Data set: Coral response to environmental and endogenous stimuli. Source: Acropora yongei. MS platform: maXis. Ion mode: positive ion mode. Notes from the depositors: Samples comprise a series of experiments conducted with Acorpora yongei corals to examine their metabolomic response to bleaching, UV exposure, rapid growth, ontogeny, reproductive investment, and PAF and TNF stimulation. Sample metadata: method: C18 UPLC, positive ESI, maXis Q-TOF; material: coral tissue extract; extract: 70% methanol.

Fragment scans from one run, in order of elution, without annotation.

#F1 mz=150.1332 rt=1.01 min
m/z (Th)  relative abundance
89.9576  842
93.9711  609
94.0644  1139
113.9626  499
120.0781  1482
121.0837  1061
134.0952  3542
134.9452  593
135.1026  10000
136.1093  1420

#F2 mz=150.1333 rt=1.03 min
m/z (Th)  relative abundance
95.0819  591
116.9308  580
119.0700  777
120.0786  477
121.0841  601
122.0582  435
132.0844  497
133.0812  591
134.0611  207
134.0955  3813
135.1037  10000
136.1070  1099
139.0071  373

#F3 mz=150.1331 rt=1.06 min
m/z (Th)  relative abundance
91.0502  846
104.0559  998
105.0673  1259
107.0740  1041
116.9330  933
120.0803  5942
121.0927  1128
123.0983  1410
132.0776  1150
133.0904  1259
134.0976  10000
135.1039  9824
135.8297  846
136.1049  3298
150.1301  3059

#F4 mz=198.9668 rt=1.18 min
m/z (Th)  relative abundance
115.9813  1049
116.9305  1399
118.9406  1912
120.9501  1353
122.9479  1282
130.9635  1655
134.9414  1353
138.9499  5386
139.9470  1142
140.9562  2961
150.9180  1584
150.9510  933
152.9530  1515
156.9609  2471
157.9660  956
157.9888  1771
158.9673  6108
174.9711  4475
176.9807  10000
178.9191  1142
194.9920  1794
195.9436  1049

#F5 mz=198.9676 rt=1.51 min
m/z (Th)  relative abundance
97.9401  1602
105.0732  2157
116.9315  2091
117.9356  2942
117.9637  1929
120.9488  1896
134.9425  1438
138.9527  6567
139.9517  1635
140.9584  5425
150.9579  2190
151.9588  1635
156.9607  10000
157.9643  4707
158.9652  1569
162.9069  2091
173.9679  2288
174.9717  5293
176.9825  4282
177.9846  1797
180.9239  1503
192.9796  1471

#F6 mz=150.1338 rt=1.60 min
m/z (Th)  relative abundance
91.0519  961
92.0516  1063
97.9282  600
104.0454  1063
106.0608  892
112.9936  909
115.0507  703
118.9340  840
119.0707  737
120.0801  1406
122.0931  823
134.0967  6260
134.9401  755
135.0303  892
135.1029  10000
136.1066  3174
137.0311  823
146.9663  686
148.1082  1080

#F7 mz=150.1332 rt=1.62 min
m/z (Th)  relative abundance
104.0617  574
105.0589  482
107.0716  389
116.9305  256
117.0640  410
119.0690  502
120.0834  1782
120.8428  215
124.0980  492
134.0959  2737
135.1033  10000
136.1059  379
136.1333  410
137.1453  215

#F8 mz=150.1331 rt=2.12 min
m/z (Th)  relative abundance
91.0481  818
93.0549  851
93.0684  918
94.0694  901
97.9893  684
103.0592  801
106.0608  968
107.0696  918
107.0860  952
115.0081  1418
116.9370  918
117.0532  751
120.0796  1486
122.0953  734
132.0773  1085
134.0969  6543
135.1032  10000
136.1055  2238
136.1798  384
137.1034  751
137.1290  451
138.0885  818

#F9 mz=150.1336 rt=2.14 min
m/z (Th)  relative abundance
52.9884  1149
88.9506  1216
103.0573  861
104.0476  1047
106.0630  743
107.0739  659
110.0327  355
116.0521  693
116.9292  1470
117.0576  845
118.0671  861
120.0811  3801
122.0979  828
133.0902  2129
134.0964  6387
134.9410  760
134.9634  912
135.1034  10000
135.1461  1081
136.1051  2028
141.9459  1030
148.1268  845

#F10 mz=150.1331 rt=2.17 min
m/z (Th)  relative abundance
91.0520  333
104.0090  500
104.0476  655
107.9632  726
116.9328  738
120.0805  1393
121.0844  1190
122.0976  595
128.9557  405
134.0963  4951
135.1027  10000
136.1085  583

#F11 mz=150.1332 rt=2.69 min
m/z (Th)  relative abundance
94.0658  1678
107.0719  676
108.0792  822
116.9867  519
118.0590  374
118.9364  724
119.0645  471
120.0796  4167
121.0905  942
122.0186  664
122.0974  676
134.0961  3562
134.9427  701
135.1044  10000
136.0269  471
136.1069  2029
139.9802  580
142.9984  447

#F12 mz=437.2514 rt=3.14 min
m/z (Th)  relative abundance
102.0577  3730
110.0715  3871
116.0694  3591
136.0747  10000
141.1009  5000
225.1143  3730
238.1155  3871
246.1576  3450
262.1428  3450
265.1091  4153
287.0819  4928
291.1561  4504
296.2789  3871
302.0307  4436
327.0826  4363
332.2244  4153
338.1011  4436
358.1466  3661
375.1719  5915
380.1920  3520
414.2638  4012
414.8838  5420

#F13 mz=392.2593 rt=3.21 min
m/z (Th)  relative abundance
116.0756  3652
129.1003  3533
145.1097  4130
163.1228  3652
170.9675  3593
177.1293  3652
209.1374  3771
227.1939  4192
237.1421  3652
243.1346  4011
255.1554  3474
256.0686  3474
280.9671  3771
281.1673  3412
292.1887  5689
298.1845  10000
314.2126  3833
314.9590  3593
320.7102  3412
335.7369  4611
343.7149  4311
385.3736  3533

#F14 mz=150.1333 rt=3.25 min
m/z (Th)  relative abundance
49.0791  307
91.0539  561
94.0637  464
96.0819  412
103.0512  991
104.0456  429
106.0630  1227
107.0707  482
116.9350  429
117.0318  254
119.0713  500
120.0801  1919
120.1025  289
121.0817  718
126.9656  429
134.0963  5742
134.9417  386
135.1038  10000
136.1059  1797
137.1129  394
142.0219  307
148.1099  377

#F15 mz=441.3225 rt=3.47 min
m/z (Th)  relative abundance
116.0697  4705
149.0561  804
183.1501  872
185.1648  9492
186.1673  1689
191.0616  818
213.1600  10000
229.1519  3955
230.1526  1273
253.1032  1140
259.9337  845
269.8806  858
279.1325  925
281.1077  952
295.1459  858
311.0671  898
327.0249  858
357.1152  831
367.1754  845
371.2157  911
372.1979  818
439.2259  1126

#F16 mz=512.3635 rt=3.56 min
m/z (Th)  relative abundance
116.0722  2698
143.1181  3367
171.1117  10000
199.1800  2178
231.1045  1436
237.1459  1584
239.0915  1584
239.1751  1510
241.1777  1584
251.1273  1510
252.1257  1460
275.1006  1460
277.1576  1510
284.1966  5396
285.1995  1559
292.0735  1559
340.8877  1683
341.8437  1436
391.1819  1732
400.2396  1460
493.1714  1584
506.2461  1559

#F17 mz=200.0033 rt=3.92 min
m/z (Th)  relative abundance
96.9596  1666
101.9492  3711
112.9305  2201
116.9265  1824
122.9503  1636
130.9683  1604
134.9404  2737
137.9602  1855
138.9475  2893
140.9568  4844
141.0560  2170
142.9770  1981
156.9609  3113
157.9191  1792
158.9694  10000
162.9402  1918
168.9606  2043
174.9700  1824
175.9765  1792
176.9816  5913
177.9890  1981
194.9884  2737

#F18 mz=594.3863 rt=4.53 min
m/z (Th)  relative abundance
104.1085  6172
132.1023  1199
221.0867  1020
265.1287  1199
277.0387  1091
310.1678  1234
324.8658  1091
367.1017  984
374.1937  1145
374.9293  1252
376.8911  1180
386.2151  1109
389.1854  1002
425.2277  1127
434.1921  1074
435.3955  1074
467.7684  1002
535.8858  1288
558.3406  3167
559.3500  1342
576.3521  10000
577.3553  4812

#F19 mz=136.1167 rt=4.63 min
m/z (Th)  relative abundance
101.9512  3190
116.9306  4913
117.0686  3794
117.9336  4225
121.0900  6467
122.0900  10000
133.9712  5087
134.0565  3879

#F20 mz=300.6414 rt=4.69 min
m/z (Th)  relative abundance
105.0693  8657
141.9983  3840
191.0881  3599
197.0877  3660
205.0937  4023
207.0937  4146
217.1068  3962
220.1182  4573
222.1412  5547
229.0218  4329
234.1030  3599
244.1311  5122
253.1384  10000
254.2106  3599
262.0880  3660
262.1395  5181
264.1184  3599
271.0983  3962
271.1507  4329
275.0909  3779
278.0929  3538
290.0941  3538

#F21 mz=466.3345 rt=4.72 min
m/z (Th)  relative abundance
135.1155  1705
158.0792  3809
173.0969  1827
199.1502  3164
209.1337  2505
211.1499  1705
213.1618  2949
225.1624  2196
227.1440  4163
227.1769  1736
237.1614  1752
295.2468  2151
309.2549  1675
318.2065  2181
319.2403  7710
320.2455  3579
337.2495  8784
338.2583  4592
355.2659  2089
412.2855  10000
413.2891  2273
414.2909  1689

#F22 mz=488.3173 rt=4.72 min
m/z (Th)  relative abundance
121.1013  2940
125.1023  3248
139.0070  2837
161.0328  3198
167.1432  2990
197.0522  2990
223.0972  2940
239.1329  2940
248.8845  3248
255.1080  2940
283.1232  2837
295.8746  3764
315.2032  3712
328.0260  2990
356.2731  3454
362.1079  2887
379.1447  3351
413.2702  10000
426.1509  3351
437.3613  3301
445.2250  3661
470.2816  4694

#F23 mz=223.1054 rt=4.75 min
m/z (Th)  relative abundance
101.9498  2457
105.0693  1302
116.9695  1499
121.0262  4717
128.9852  1278
133.9712  1302
134.9427  1376
141.9603  1229
142.0765  1130
144.9757  1179
149.0239  10000
150.0245  1475
150.9574  1351
155.9694  1769
158.9730  1548
176.9818  1278
177.9783  1229
182.9805  1278
191.9749  1400
193.0546  1327
193.8795  1302
204.0405  1769

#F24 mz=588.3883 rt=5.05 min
m/z (Th)  relative abundance
124.9986  1240
134.1022  620
139.1100  642
184.0734  10000
185.0730  509
250.9417  687
258.1171  543
266.1723  598
291.1554  576
317.0710  676
349.2641  1152
350.2690  609
351.0815  509
405.2955  2415
423.3080  532
430.0909  521
454.7991  576
465.1536  543
473.2882  598
509.1195  587
530.2097  543
544.3527  676

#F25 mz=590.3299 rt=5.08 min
m/z (Th)  relative abundance
106.0424  1661
135.0026  1692
137.0614  1603
151.0769  1632
170.0527  1721
179.1001  1750
184.0734  10000
263.2002  1899
287.1015  1692
291.0842  1721
301.0555  2047
309.8656  1810
345.2997  1929
362.0091  1750
404.8989  1899
405.2910  3384
418.3031  1692
454.2392  1632
472.8426  1899
503.2578  2314
504.2678  1632
535.2719  1692

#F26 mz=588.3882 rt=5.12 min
m/z (Th)  relative abundance
104.1062  4434
161.1364  1949
167.0738  1698
184.0730  10000
185.0754  2925
186.0758  2578
223.0985  2043
237.1122  1855
245.0876  2043
258.1079  2861
335.1797  1949
359.1790  1792
360.2963  1698
375.8851  1730
389.1888  1761
402.1409  1761
405.3019  9907
406.3029  4653
418.2955  2390
460.3468  2327
527.2818  1824
562.2589  1761

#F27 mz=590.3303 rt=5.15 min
m/z (Th)  relative abundance
104.1087  676
105.0673  602
153.0887  687
165.1272  972
179.1405  634
184.0747  2344
185.0715  687
216.0408  707
259.1484  644
289.2101  718
313.9293  687
331.2599  1056
387.2834  792
390.2932  634
397.4856  813
405.2970  10000
406.3039  1024
408.8458  634
419.3018  697
444.2015  612
588.3682  813
588.5280  697

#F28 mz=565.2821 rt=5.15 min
m/z (Th)  relative abundance
123.1159  1610
249.1140  1688
281.1012  1273
282.8758  1532
319.1590  1221
331.2639  1403
334.1606  1195
377.2023  1455
383.2054  1299
391.1271  1766
397.2436  1428
409.2188  1324
419.2530  1247
427.1580  1350
439.1588  10000
440.1673  3689
441.1706  4988
442.9106  1221
453.1508  1247
502.8804  1584
549.2639  1403
563.2556  1610

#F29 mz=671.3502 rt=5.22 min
m/z (Th)  relative abundance
149.0924  6446
235.0724  5115
247.1355  5559
256.1197  6224
267.1573  5891
271.2093  6668
335.1722  7781
344.1469  5891
346.8659  6557
408.9256  5781
427.2565  5226
432.2154  5781
435.3282  5559
444.0833  6890
502.8483  5226
509.2628  9445
530.6043  6113
534.8578  5559
597.2980  5559
669.2910  10000
669.3309  6557
669.3508  5226

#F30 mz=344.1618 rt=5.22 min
m/z (Th)  relative abundance
107.0818  1654
111.0223  1460
123.0406  1484
128.0217  1727
130.9986  2505
137.0172  1436
147.0289  5059
153.0920  1436
155.0261  1678
156.0353  10000
191.0850  1654
200.0460  1801
219.0163  2190
224.1029  1606
228.0552  7324
231.0862  1849
254.1266  1606
263.1235  8638
264.1245  1874
289.1428  2725
293.2035  1484
307.1526  2214

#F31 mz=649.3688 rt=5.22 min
m/z (Th)  relative abundance
93.0665  2507
121.0989  3779
135.1157  10000
137.0965  2247
145.0988  3193
149.0944  3389
149.1288  2834
151.1447  2085
159.1181  3486
163.0611  3291
185.0455  2117
205.1897  2183
215.1792  6807
216.1876  3975
232.1766  2703
233.1876  7393
307.2256  2476
325.2365  3193
463.2417  2183
479.2257  2052
544.0654  2507
647.3199  2605

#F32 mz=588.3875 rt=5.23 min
m/z (Th)  relative abundance
98.9828  1011
103.0411  1385
124.9998  1349
135.0466  955
150.0611  1086
173.0239  936
184.0728  10000
205.1618  1124
209.1433  936
229.0607  1199
254.9585  992
289.2131  1760
349.2712  992
395.1197  1086
405.3016  3035
419.4927  1199
430.3886  1049
455.2240  955
457.9925  974
489.1575  1068
503.2746  3035
571.3622  992

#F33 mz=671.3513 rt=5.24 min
m/z (Th)  relative abundance
104.1066  5714
107.9633  8571
135.0005  6548
173.1266  5714
197.1212  6190
253.1433  6071
261.1416  6429
279.1259  5595
287.1189  10000
293.1323  8690
302.8994  5952
335.1362  5714
371.1659  6310
373.1085  6667
382.2631  5833
455.1609  7262
459.0329  5952
494.9544  6310
499.9746  6310
508.9950  6071
633.2121  5833
654.4149  5595

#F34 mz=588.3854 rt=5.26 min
m/z (Th)  relative abundance
104.1066  2688
105.1075  1059
135.0793  1222
181.0208  1080
184.0744  10000
203.1747  1466
204.0664  1833
221.1193  1242
259.1774  1181
299.1534  1262
331.2603  1181
362.9272  1508
367.0829  1202
379.1416  1426
393.2478  1283
405.3016  2444
454.8347  1018
456.0494  1120
481.3641  1059
492.4258  1222
500.2690  1100
570.3500  1548

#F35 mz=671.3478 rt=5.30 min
m/z (Th)  relative abundance
107.9635  5392
127.1073  5489
131.0824  5295
159.1195  10000
194.1154  5198
239.1796  5784
338.2334  5295
339.1490  6669
344.1481  6273
348.1395  5000
352.9797  5392
376.9091  5392
402.9285  5489
445.2093  7356
472.0311  5097
473.7709  5295
476.5516  6568
489.0093  6273
494.7561  5881
505.0658  6568
511.6889  5784
558.1434  6273

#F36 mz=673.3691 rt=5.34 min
m/z (Th)  relative abundance
119.0845  1653
129.0680  2267
133.0986  2773
145.0492  1747
147.1133  1760
159.1161  3374
161.1316  1747
163.0603  1560
171.1149  2881
173.1325  3027
175.1465  1600
183.1201  3174
213.1615  1840
215.1787  10000
216.1787  2627
229.1959  2812
239.1791  4172
257.1920  9160
258.2014  2346
331.2253  2561
349.2367  2507
493.2681  1680

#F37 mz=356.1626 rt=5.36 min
m/z (Th)  relative abundance
95.0826  1859
99.0422  1887
120.9896  2113
131.0018  2197
138.0255  2057
147.0292  2028
149.1337  2113
156.0379  3184
158.9964  3184
166.0848  1859
179.0363  1943
182.0339  2986
194.0941  4114
209.0426  2534
228.0563  3774
245.1124  2113
275.1220  10000
293.0543  4197
311.0634  2281
312.0697  2225
313.1465  4055
331.1565  2366

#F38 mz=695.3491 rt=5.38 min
m/z (Th)  relative abundance
177.0870  6663
187.1467  8664
209.0856  8495
219.1021  10000
220.9382  7665
237.0384  7996
255.0569  7331
316.9684  6832
325.1700  7496
330.9807  9163
339.1479  9831
360.8892  9332
365.1208  10000
403.1588  6832
425.2267  7996
468.1848  7496
505.0149  7166
563.3773  8664
573.8077  6997
575.0813  7996
686.8439  7996
693.3638  6832

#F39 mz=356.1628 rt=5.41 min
m/z (Th)  relative abundance
119.0853  2607
130.9985  4246
147.0297  5200
149.0107  2230
156.0340  6729
158.9943  2482
182.0313  3057
191.0390  4028
194.0947  6582
195.1061  2284
203.0196  2465
219.0174  2751
220.0607  2321
228.0549  10000
237.0596  4136
275.0482  2788
275.1224  7896
276.1306  7588
279.0351  2195
293.0526  6367
311.0659  5483
347.1367  2104

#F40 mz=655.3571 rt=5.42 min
m/z (Th)  relative abundance
97.0271  2891
107.0856  4097
119.0851  2915
127.0356  5518
133.0994  2554
145.0495  10000
146.0497  2603
147.1185  2313
161.1336  6846
163.0558  2891
175.1426  3181
183.0666  4602
185.1346  3108
187.1469  4939
189.1283  3301
215.1759  3132
239.1798  2627
259.2023  3445
331.2242  3325
333.2434  4939
334.2393  2820
477.2739  2529

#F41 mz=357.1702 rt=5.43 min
m/z (Th)  relative abundance
105.0685  2013
127.0397  1305
131.0010  2971
147.0299  5439
156.0353  10000
158.9954  3608
161.1349  1895
194.0959  3130
195.1027  1942
199.0275  1218
203.0235  1903
219.0166  1801
219.0510  1840
228.0574  9639
237.0289  1595
275.0384  1399
275.1216  2532
276.1287  9150
293.0535  6924
311.0646  3247
313.1462  1785
315.1630  1792

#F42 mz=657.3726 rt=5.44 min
m/z (Th)  relative abundance
97.0279  2993
101.0228  3179
103.0385  3643
127.0378  6265
133.0987  7036
135.1153  4075
145.0514  4568
147.1152  3271
149.1337  4382
161.1322  10000
162.1290  2993
171.1195  3611
173.1344  3457
201.0720  4692
229.1963  2932
241.1936  3518
259.2033  3303
331.2235  6851
333.2410  8457
334.2443  4968
477.2824  2778
495.3049  2778

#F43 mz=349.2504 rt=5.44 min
m/z (Th)  relative abundance
95.0856  3591
105.0685  4265
107.0841  2603
109.0984  2603
121.0995  2771
131.0852  3855
133.1004  10000
135.1143  2505
145.1033  3037
147.1153  3013
155.0847  2578
159.1150  2266
171.1141  2313
173.1283  2529
175.1497  2482
185.1341  2169
187.0461  2361
215.1405  2651
215.1763  6118
239.1836  2844
241.1950  2747
257.1873  2434

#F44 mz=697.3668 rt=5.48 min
m/z (Th)  relative abundance
112.0480  4146
123.1113  4146
151.0721  4470
189.1232  3822
193.1208  3739
238.1674  3822
260.0298  5203
269.0865  3739
295.1492  3903
323.1458  4308
356.9006  5527
371.2154  4797
424.0090  5854
463.0577  4308
471.0099  4146
471.1827  4308
479.2869  3903
495.8221  3739
510.2614  6749
561.1550  4554
597.3954  3822
695.3282  10000

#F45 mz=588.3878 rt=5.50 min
m/z (Th)  relative abundance
98.9849  451
104.1059  597
133.0788  275
133.0975  292
184.0733  10000
185.0750  1181
185.1296  262
186.0847  331
288.0840  262
290.2126  318
299.0771  288
331.2666  833
332.2787  275
336.9528  271
357.1623  275
405.2974  1361
406.3019  446
407.2977  288
418.2920  318
429.1883  292
570.3575  348
585.2586  279

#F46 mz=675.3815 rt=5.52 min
m/z (Th)  relative abundance
95.0849  1238
119.0844  1702
133.1009  1771
135.1171  1805
145.0496  1956
147.1156  1666
149.1319  1945
159.1157  1204
161.1313  3184
163.0610  3057
163.1507  1562
173.1364  1180
175.1475  3657
199.1500  1412
231.2052  1436
241.1952  5137
259.2047  10000
260.2080  1447
277.2222  1794
351.2515  4988
352.2544  1725
495.2845  2245

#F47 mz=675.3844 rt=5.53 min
m/z (Th)  relative abundance
75.0105  2400
109.1017  3293
133.0987  2922
135.1113  2676
145.0465  4153
147.1159  6675
157.0978  3354
161.1316  9077
163.0611  3076
163.1157  4739
171.1158  3569
173.1315  2369
175.1483  4524
209.1179  2400
241.1943  4985
242.1908  2830
259.2069  10000
260.2109  3538
277.2099  3140
321.1854  2307
351.2514  8555
352.2604  2554

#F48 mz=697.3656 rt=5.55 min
m/z (Th)  relative abundance
104.1067  7221
185.1082  7085
223.1362  7915
271.1543  7362
282.1300  6528
284.1862  6945
307.2238  6804
325.1314  8055
351.1759  8613
357.6612  7498
377.2064  7498
405.1090  6945
433.2141  6668
434.3622  7221
466.0054  8468
479.2225  7221
487.9973  8749
515.0117  8613
552.1597  6945
576.7688  7362
695.3167  7362
695.3576  10000

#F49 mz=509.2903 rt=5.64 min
m/z (Th)  relative abundance
153.0553  6040
189.0879  5731
203.0441  5938
241.0883  6564
250.9393  6773
276.0855  5731
294.9412  6144
319.1946  6040
321.2298  6354
345.1083  6249
347.2204  8853
349.4139  5938
353.1888  5833
388.8517  6564
390.8596  5731
397.1881  7187
407.2982  6144
430.3358  6144
445.3029  6144
507.2547  7711
507.2950  10000
507.4116  6040

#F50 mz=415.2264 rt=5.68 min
m/z (Th)  relative abundance
107.0781  1142
111.0426  1086
119.0862  10000
120.0858  1197
121.0993  1215
125.0602  1031
133.0656  1381
135.0828  1031
137.0991  1013
149.1340  1105
150.1224  2007
156.0341  1124
161.0911  1013
161.1366  1124
205.0739  1197
207.1138  1031
216.0497  1086
220.9387  1492
223.0648  1031
247.0891  1050
319.2302  1215
352.1237  1289

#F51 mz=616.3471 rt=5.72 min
m/z (Th)  relative abundance
147.0847  1054
175.1472  1107
177.0051  817
178.1268  883
179.1430  1594
184.0728  1674
195.1005  883
211.0038  856
315.2303  1120
326.0967  1067
339.2580  1383
357.2781  2544
413.2983  948
431.3130  10000
432.3183  2793
433.3211  1067
520.0244  844
529.2937  1963
533.2716  1383
534.2717  830
553.3096  856
555.1978  856

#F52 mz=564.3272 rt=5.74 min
m/z (Th)  relative abundance
109.0984  859
112.0502  931
135.1138  888
146.9811  10000
147.0776  931
147.9831  888
169.1070  1383
176.9893  859
182.9912  975
263.2006  931
265.1381  844
295.1376  903
359.2549  1965
361.2602  1427
375.2950  946
381.2378  4104
382.2494  1398
431.3184  917
463.2892  888
489.3604  859
505.2291  4790
506.2366  2634

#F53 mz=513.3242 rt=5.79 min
m/z (Th)  relative abundance
105.0681  5093
107.0853  3362
119.0863  3279
120.0862  3340
121.1006  6929
123.1162  3320
129.0704  3591
133.1019  4802
135.1157  3423
147.1154  7910
149.1321  7578
159.1176  4343
161.1300  10000
163.1473  4343
171.1167  3945
173.1329  3235
175.1105  3298
175.1487  5806
185.1337  3779
241.1956  8916
259.2069  9395
351.2518  5723

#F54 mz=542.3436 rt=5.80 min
m/z (Th)  relative abundance
104.1058  2357
124.9965  584
129.0552  447
145.0499  419
149.0195  577
161.1338  412
164.9966  412
165.0860  406
169.0940  406
171.9683  419
173.0923  447
184.0733  10000
185.0763  1045
186.0811  509
258.1147  667
260.9998  433
285.1324  385
295.1082  406
323.0742  495
395.4701  447
415.0576  412
424.8412  392

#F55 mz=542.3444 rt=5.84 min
m/z (Th)  relative abundance
104.1075  3621
105.1113  657
109.1037  398
125.0014  970
177.1230  404
181.0876  361
184.0736  10000
185.0786  705
186.0788  560
194.0958  367
255.0480  404
258.1105  657
286.1925  374
316.1512  385
425.2031  374
459.2379  374
480.4866  416
481.2329  819
524.3184  596
525.3235  458
526.3141  361
539.3637  572

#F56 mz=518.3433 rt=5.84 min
m/z (Th)  relative abundance
104.1059  1752
171.9738  758
184.0742  10000
185.0756  2496
196.1056  706
207.1367  811
211.0620  654
258.1117  758
271.9950  719
282.9026  706
290.0790  732
297.1087  654
297.1704  876
305.1690  850
327.1692  693
335.2603  680
353.1963  706
374.8445  758
390.3012  680
457.2824  640
458.2447  732
484.0748  784

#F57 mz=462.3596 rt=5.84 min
m/z (Th)  relative abundance
104.1056  10000
105.1122  1549
109.0289  1467
132.1019  1522
133.0997  1385
149.0514  1359
158.1143  1930
171.1215  1658
235.1309  1685
239.0994  1385
263.9020  1576
269.1295  1603
305.8717  1740
312.0036  1522
319.1342  1711
341.2079  1576
342.8457  1603
379.1569  1576
389.8374  1414
393.2279  1685
405.2300  1440
443.2751  1576

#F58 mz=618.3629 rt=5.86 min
m/z (Th)  relative abundance
173.0178  2739
174.1391  1754
184.0764  2522
207.1370  1754
213.0590  2246
227.0718  1969
243.9990  1877
249.1521  1754
318.2534  3354
347.2563  1877
359.2922  2153
365.1335  1938
415.3198  1815
416.3288  1846
433.3307  10000
434.3287  4614
435.3586  1785
468.1822  2369
513.3043  1877
535.2866  5479
536.2946  2646
598.3851  2092

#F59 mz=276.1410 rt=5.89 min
m/z (Th)  relative abundance
98.9752  2671
107.0873  1530
112.9900  3081
118.0289  1576
118.0700  1553
119.0158  1530
119.0850  3174
120.9965  1576
126.0213  1644
130.9996  10000
133.1020  1598
134.0589  1713
147.0312  4590
149.0102  6025
156.0351  2808
158.9957  2922
173.0116  2351
191.0249  2786
195.1097  1735
201.0089  1621
213.9080  1735
233.0362  2351

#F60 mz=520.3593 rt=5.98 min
m/z (Th)  relative abundance
121.0992  1005
184.0739  10000
185.0738  1835
207.1050  900
209.1233  900
226.0468  1182
237.1122  952
256.1167  1235
267.0892  1340
309.1798  1111
317.1743  900
344.2064  1076
349.1681  952
367.2043  1129
377.8362  1235
406.2621  917
407.2455  1129
413.8869  1023
432.9029  970
435.1791  917
461.2526  1517
475.2959  1094

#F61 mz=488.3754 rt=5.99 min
m/z (Th)  relative abundance
104.1056  10000
105.1141  1418
123.0805  1209
132.1017  2488
147.1186  1047
219.0965  1163
227.0663  1279
235.1398  1070
250.1704  1256
300.9993  1418
301.1699  1349
321.1172  1814
328.0009  1534
367.2043  1209
370.8898  1116
374.0392  1395
401.2316  1140
406.4507  1605
411.2715  1232
432.2696  1186
444.3815  1256
447.0369  1186

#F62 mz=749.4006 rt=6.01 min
m/z (Th)  relative abundance
184.0780  5124
213.1170  5000
269.2144  6379
335.1767  5625
365.2511  8502
384.1725  5749
426.9080  6126
445.8728  5124
449.2831  5000
454.8304  6503
488.1469  6751
543.7975  5124
555.8510  5749
564.0073  9127
564.0734  7500
599.3148  6503
612.1031  5124
617.1752  6002
639.1611  10000
663.3092  5000
747.3406  5377
747.4774  5625

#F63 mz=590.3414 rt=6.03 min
m/z (Th)  relative abundance
146.9800  10000
170.9966  1288
184.0714  2098
187.1526  1094
203.1774  1217
219.0938  1146
231.1351  970
251.1348  952
277.1778  952
331.2527  988
349.2732  1923
384.1841  1428
385.2716  2222
385.3200  970
387.2718  1182
405.2990  3069
406.3108  1340
407.2534  2081
409.2680  1005
531.2459  3669
532.2367  1464
532.2637  2081
